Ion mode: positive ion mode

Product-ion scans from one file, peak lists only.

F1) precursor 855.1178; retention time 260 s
• 854.616	517
• 855.118	1000
• 855.618	555

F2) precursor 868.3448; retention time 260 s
• 868.345	1000

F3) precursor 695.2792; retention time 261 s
• 96.962	895
• 112.957	347
• 113.964	323
• 115.965	289
• 117.935	275
• 128.951	278
• 130.967	1000
• 158.962	841
• 279.093	315
• 695.280	514

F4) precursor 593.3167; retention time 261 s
• 96.961	807
• 112.956	408
• 113.964	415
• 115.965	283
• 117.935	269
• 118.087	289
• 130.967	1000
• 158.962	768
• 224.128	290
• 279.093	353

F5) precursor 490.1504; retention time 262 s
• 96.962	855
• 112.957	425
• 113.964	384
• 115.964	256
• 117.935	305
• 118.087	312
• 130.967	1000
• 158.962	758
• 224.128	296
• 279.094	426

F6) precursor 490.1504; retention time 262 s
• 107.083	885
• 110.986	738
• 126.948	1000
• 131.950	672
• 163.039	582
• 168.959	705
• 175.082	639
• 176.018	828
• 360.124	721
• 430.116	639

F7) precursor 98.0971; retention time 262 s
• 70.070	343
• 71.067	80
• 96.080	42
• 98.096	1000

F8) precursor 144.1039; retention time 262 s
• 144.104	1000

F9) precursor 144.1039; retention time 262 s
• 70.066	102
• 98.097	1000
• 99.100	81
• 144.103	405

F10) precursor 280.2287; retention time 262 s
• 280.229	1000

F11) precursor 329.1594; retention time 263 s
• 76.935	705
• 95.086	948
• 98.984	841
• 119.086	716
• 123.083	739
• 159.123	745
• 176.865	1000
• 187.023	863
• 217.838	750
• 232.832	801

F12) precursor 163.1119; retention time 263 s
• 89.941	188
• 96.962	836
• 112.957	389
• 113.964	307
• 115.965	253
• 117.935	277
• 118.087	214
• 128.952	262
• 130.967	1000
• 158.962	745

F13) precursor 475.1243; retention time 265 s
• 271.060	1000
• 272.062	147

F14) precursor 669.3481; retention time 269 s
• 85.031	128
• 109.101	77
• 125.000	98
• 135.045	143
• 145.030	137
• 163.041	1000
• 170.969	92
• 185.015	85
• 201.011	106
• 276.088	75

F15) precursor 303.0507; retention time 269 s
• 303.051	1000

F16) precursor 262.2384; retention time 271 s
• 96.962	357
• 112.957	168
• 113.964	156
• 115.965	114
• 118.087	130
• 128.952	115
• 130.967	413
• 158.962	319
• 224.129	115
• 262.238	1000

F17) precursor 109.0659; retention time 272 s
• 72.938	81
• 89.941	202
• 96.962	1000
• 97.968	185
• 98.962	202
• 100.077	202
• 100.958	87
• 102.014	93
• 109.066	200

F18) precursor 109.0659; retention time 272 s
• 79.001	301
• 81.938	412
• 87.003	580
• 87.026	327
• 91.056	332
• 94.041	283
• 98.964	465
• 109.064	1000

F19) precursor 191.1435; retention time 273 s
• 191.143	1000

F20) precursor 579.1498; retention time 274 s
• 579.150	1000

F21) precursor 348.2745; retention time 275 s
• 96.962	839
• 112.957	397
• 113.964	392
• 115.965	294
• 118.087	293
• 130.967	1000
• 158.962	731
• 224.128	290
• 279.094	396
• 348.275	274

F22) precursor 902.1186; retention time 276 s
• 96.962	828
• 112.956	426
• 113.964	467
• 115.965	320
• 117.935	267
• 118.087	276
• 130.967	1000
• 158.962	742
• 279.093	445
• 902.117	283

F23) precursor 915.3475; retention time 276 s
• 96.961	728
• 112.957	412
• 113.964	465
• 115.965	309
• 130.967	1000
• 158.962	667
• 279.094	419
• 902.119	275
• 902.368	311
• 902.618	287

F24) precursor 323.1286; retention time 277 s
• 96.962	982
• 112.957	393
• 113.964	726
• 115.965	366
• 117.936	333
• 118.087	402
• 130.968	1000
• 158.962	882
• 224.129	432
• 279.095	486

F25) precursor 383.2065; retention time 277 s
• 96.962	791
• 112.957	377
• 113.964	401
• 115.965	299
• 117.935	276
• 118.087	276
• 130.967	1000
• 158.962	773
• 279.094	442
• 383.207	316

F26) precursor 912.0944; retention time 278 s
• 912.094	1000

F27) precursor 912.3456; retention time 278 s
• 911.843	839
• 912.346	1000

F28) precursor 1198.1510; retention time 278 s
• 96.962	763
• 112.957	405
• 113.964	483
• 130.967	1000
• 158.962	684
• 279.094	531
• 912.095	499
• 912.348	478
• 912.594	465
• 1198.150	475

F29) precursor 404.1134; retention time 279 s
• 84.088	358
• 91.061	384
• 97.102	674
• 113.938	674
• 126.949	542
• 158.036	447
• 165.069	342
• 172.861	384
• 216.969	1000
• 307.028	463

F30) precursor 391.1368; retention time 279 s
• 96.962	771
• 112.957	406
• 113.964	499
• 115.965	306
• 117.935	255
• 118.087	248
• 130.967	1000
• 158.962	725
• 224.129	247
• 279.094	398

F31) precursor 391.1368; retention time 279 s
• 81.068	53
• 93.034	64
• 109.069	53
• 149.023	1000
• 159.876	54
• 160.006	102
• 167.036	82
• 176.012	55
• 216.981	73
• 315.695	71

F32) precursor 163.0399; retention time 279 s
• 163.040	1000

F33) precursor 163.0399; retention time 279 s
• 83.928	227
• 84.939	335
• 94.952	425
• 100.994	481
• 107.091	253
• 124.958	1000

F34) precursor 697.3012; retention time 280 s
• 696.300	630
• 697.301	1000

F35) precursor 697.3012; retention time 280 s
• 71.049	459
• 85.032	1000
• 129.054	495
• 149.046	296
• 176.970	363
• 203.184	583
• 216.986	383
• 279.009	336
• 289.001	287
• 493.271	332

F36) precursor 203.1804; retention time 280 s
• 91.055	1000
• 98.969	481
• 105.069	568
• 107.088	690
• 114.958	657
• 116.956	981
• 131.034	446
• 145.101	578
• 146.096	423
• 147.119	690

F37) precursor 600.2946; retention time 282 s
• 600.295	1000

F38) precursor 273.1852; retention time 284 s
• 167.108	682
• 273.185	1000

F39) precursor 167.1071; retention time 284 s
• 167.107	1000

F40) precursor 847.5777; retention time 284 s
• 847.578	1000

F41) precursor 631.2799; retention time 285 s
• 631.280	1000

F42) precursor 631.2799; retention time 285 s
• 103.060	931
• 160.980	747
• 189.001	828
• 198.151	1000
• 231.112	1000
• 261.003	724

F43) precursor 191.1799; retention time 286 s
• 191.180	1000

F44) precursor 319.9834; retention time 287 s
• 83.965	144
• 98.960	133
• 113.941	1000
• 114.944	149
• 128.964	126
• 131.952	236
• 139.952	158
• 155.953	288
• 203.087	135
• 217.954	133

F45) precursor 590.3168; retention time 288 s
• 96.962	815
• 112.957	430
• 113.965	665
• 115.965	371
• 118.087	358
• 128.952	263
• 130.968	1000
• 158.962	751
• 224.129	356
• 279.094	421

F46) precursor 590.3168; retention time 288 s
• 68.998	266
• 83.085	236
• 96.063	288
• 97.100	236
• 121.104	324
• 138.092	1000
• 165.090	398
• 267.200	258
• 390.751	420
• 590.318	336

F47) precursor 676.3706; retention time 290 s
• 96.962	757
• 112.957	415
• 113.965	451
• 115.965	319
• 118.087	303
• 130.968	1000
• 158.963	687
• 224.129	330
• 279.094	507
• 676.372	354

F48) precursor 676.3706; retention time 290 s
• 84.080	961
• 128.095	214
• 129.102	687
• 146.061	1000
• 155.084	316
• 290.149	445
• 291.166	267
• 310.179	513
• 410.206	215
• 676.374	790

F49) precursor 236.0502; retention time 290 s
• 96.962	863
• 112.957	402
• 113.964	416
• 115.965	383
• 117.935	263
• 118.087	395
• 130.967	1000
• 139.989	264
• 158.962	764
• 224.129	409

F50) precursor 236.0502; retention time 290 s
• 72.936	466
• 85.947	607
• 91.055	613
• 105.035	414
• 109.064	330
• 124.973	377
• 132.082	377
• 138.891	1000
• 153.067	424
• 164.072	414

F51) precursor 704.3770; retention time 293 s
• 96.962	811
• 112.957	387
• 113.964	383
• 115.965	309
• 117.935	258
• 118.087	267
• 130.967	1000
• 158.962	714
• 224.128	278
• 279.094	340

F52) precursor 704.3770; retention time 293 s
• 70.067	395
• 146.058	202
• 194.154	425
• 259.115	363
• 284.107	199
• 285.129	301
• 305.111	296
• 381.150	191
• 542.837	194
• 704.377	1000

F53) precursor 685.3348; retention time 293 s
• 96.962	841
• 112.957	404
• 113.964	406
• 115.965	329
• 117.935	275
• 118.087	293
• 130.967	1000
• 158.962	754
• 224.128	292
• 279.094	366

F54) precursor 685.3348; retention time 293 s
• 110.072	1000
• 136.050	203
• 136.077	324
• 164.046	127
• 217.095	99
• 273.137	83
• 299.119	118
• 319.136	189
• 464.199	105
• 685.328	359

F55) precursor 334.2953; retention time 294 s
• 334.295	1000

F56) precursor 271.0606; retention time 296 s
• 271.061	1000

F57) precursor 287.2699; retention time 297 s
• 96.962	888
• 112.957	406
• 113.964	441
• 115.965	334
• 118.087	271
• 128.952	264
• 130.967	1000
• 158.962	799
• 224.128	269
• 279.093	388

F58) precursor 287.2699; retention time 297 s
• 117.961	55
• 176.860	48
• 226.216	1000
• 227.221	156
• 270.244	85
• 287.270	65

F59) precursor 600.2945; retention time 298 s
• 600.294	1000

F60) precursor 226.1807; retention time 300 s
• 208.170	232
• 226.181	1000

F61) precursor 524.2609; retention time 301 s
• 96.962	858
• 112.957	427
• 113.964	409
• 115.965	359
• 118.087	270
• 128.952	283
• 130.967	1000
• 158.962	766
• 224.128	298
• 279.093	368

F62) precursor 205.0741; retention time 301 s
• 205.074	1000

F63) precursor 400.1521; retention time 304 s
• 153.054	446
• 163.048	514
• 191.093	494
• 196.102	421
• 207.088	557
• 218.070	594
• 219.079	542
• 225.094	1000
• 281.087	432
• 325.100	435

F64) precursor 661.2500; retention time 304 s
• 661.250	1000

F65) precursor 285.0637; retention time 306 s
• 74.938	398
• 105.075	376
• 113.973	323
• 115.966	346
• 153.020	356
• 168.021	607
• 172.858	359
• 174.864	1000
• 176.859	976
• 182.009	326

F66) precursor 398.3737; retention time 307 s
• 96.962	809
• 112.957	394
• 113.964	377
• 115.965	341
• 117.935	260
• 128.952	261
• 130.968	1000
• 158.962	742
• 224.128	280
• 279.094	354

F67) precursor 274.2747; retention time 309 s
• 274.275	1000

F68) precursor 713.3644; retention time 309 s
• 96.962	868
• 112.956	384
• 113.964	400
• 115.965	334
• 118.087	283
• 130.967	1000
• 158.962	738
• 224.128	287
• 274.274	435
• 279.093	415

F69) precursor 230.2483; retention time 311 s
• 72.937	730
• 87.951	617
• 91.054	652
• 98.057	724
• 100.932	589
• 103.965	582
• 116.981	575
• 129.898	851
• 130.925	1000
• 170.062	851

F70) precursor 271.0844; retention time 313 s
• 179.144	1000
• 238.066	292
• 271.084	241

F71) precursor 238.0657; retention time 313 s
• 161.133	574
• 179.144	1000
• 238.066	292

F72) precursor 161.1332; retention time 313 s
• 161.133	1000

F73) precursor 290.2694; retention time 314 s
• 290.269	1000

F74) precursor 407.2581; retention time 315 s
• 96.962	659
• 112.957	325
• 113.965	351
• 115.965	330
• 118.087	261
• 130.967	812
• 158.962	594
• 224.128	277
• 279.094	369
• 290.269	1000

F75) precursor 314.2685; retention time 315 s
• 96.962	956
• 112.957	348
• 113.964	334
• 115.965	404
• 117.935	274
• 128.952	333
• 130.967	1000
• 139.989	291
• 158.962	898
• 290.269	493

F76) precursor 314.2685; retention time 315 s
• 55.937	361
• 60.044	595
• 97.066	390
• 101.963	356
• 105.070	384
• 107.084	433
• 128.877	967
• 153.038	395
• 306.845	689
• 314.268	1000

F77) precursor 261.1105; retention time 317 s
• 96.962	817
• 100.076	297
• 112.957	397
• 113.965	697
• 115.965	499
• 118.087	475
• 130.968	1000
• 139.989	351
• 158.962	692
• 224.128	469

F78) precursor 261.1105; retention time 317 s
• 72.942	647
• 98.961	662
• 113.961	529
• 116.981	507
• 119.094	643
• 135.872	493
• 157.045	507
• 173.852	904
• 180.124	1000
• 261.110	676

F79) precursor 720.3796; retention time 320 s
• 96.962	667
• 112.957	421
• 113.965	649
• 115.965	374
• 118.087	323
• 130.968	1000
• 139.989	294
• 158.962	612
• 224.129	339
• 279.094	542

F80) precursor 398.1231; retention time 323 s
• 96.962	793
• 112.957	437
• 113.964	679
• 115.965	500
• 118.087	483
• 130.967	1000
• 139.989	386
• 158.962	741
• 224.128	489
• 279.094	695

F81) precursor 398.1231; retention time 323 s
• 72.090	443
• 81.033	464
• 114.050	484
• 117.959	542
• 132.048	1000
• 156.876	734
• 160.033	440
• 307.050	500
• 368.114	620
• 398.123	630

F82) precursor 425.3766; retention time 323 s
• 96.962	932
• 112.957	389
• 113.964	350
• 115.964	423
• 117.935	303
• 118.087	299
• 128.952	295
• 130.967	1000
• 139.988	323
• 158.962	965

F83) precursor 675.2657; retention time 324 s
• 675.266	1000

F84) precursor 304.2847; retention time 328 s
• 304.285	1000

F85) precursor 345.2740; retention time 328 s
• 96.962	432
• 112.957	233
• 113.964	252
• 115.965	212
• 130.967	549
• 139.988	172
• 158.962	412
• 279.094	221
• 304.285	1000
• 305.288	204

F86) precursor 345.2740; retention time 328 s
• 128.871	72
• 226.216	1000
• 227.220	140
• 345.278	60

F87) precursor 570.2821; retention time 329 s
• 570.282	1000

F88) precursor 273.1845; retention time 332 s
• 96.962	782
• 112.957	430
• 113.964	391
• 115.965	405
• 117.935	241
• 118.087	347
• 130.967	1000
• 139.988	300
• 158.962	715
• 224.128	341

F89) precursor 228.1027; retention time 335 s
• 228.103	1000

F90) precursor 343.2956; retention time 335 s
• 240.232	608
• 343.296	1000

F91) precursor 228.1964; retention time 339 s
• 193.159	415
• 228.196	1000

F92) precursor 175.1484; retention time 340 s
• 89.939	541
• 91.054	490
• 96.961	585
• 117.069	535
• 117.936	535
• 119.085	635
• 147.116	1000
• 158.095	490
• 173.055	874
• 175.146	610

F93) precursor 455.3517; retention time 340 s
• 455.352	1000

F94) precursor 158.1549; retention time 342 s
• 96.962	420
• 98.962	181
• 100.076	164
• 112.957	207
• 113.965	415
• 115.965	302
• 118.087	247
• 130.967	470
• 139.988	233
• 158.155	1000

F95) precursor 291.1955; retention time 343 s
• 96.962	898
• 112.957	407
• 113.964	318
• 115.965	422
• 128.951	300
• 130.967	1000
• 139.989	340
• 158.155	612
• 158.962	874
• 291.195	644

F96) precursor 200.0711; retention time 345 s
• 96.962	1000
• 98.962	420
• 112.957	377
• 113.965	903
• 115.965	688
• 118.087	560
• 130.967	892
• 139.988	509
• 158.962	948
• 194.118	375

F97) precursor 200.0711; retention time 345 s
• 55.935	205
• 71.930	207
• 72.938	472
• 89.942	341
• 90.946	96
• 96.961	1000
• 97.966	105
• 113.967	140
• 116.928	133
• 117.935	754

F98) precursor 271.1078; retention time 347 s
• 270.100	604
• 271.108	1000

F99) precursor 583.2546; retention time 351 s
• 96.962	204
• 112.957	91
• 113.965	92
• 115.965	113
• 130.967	234
• 139.989	89
• 158.963	211
• 224.129	93
• 318.301	1000
• 319.304	213

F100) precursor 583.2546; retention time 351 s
• 230.119	932
• 246.108	466
• 304.114	636
• 328.136	354
• 387.154	466
• 402.179	762
• 403.180	518
• 481.217	479
• 526.229	389
• 583.254	1000
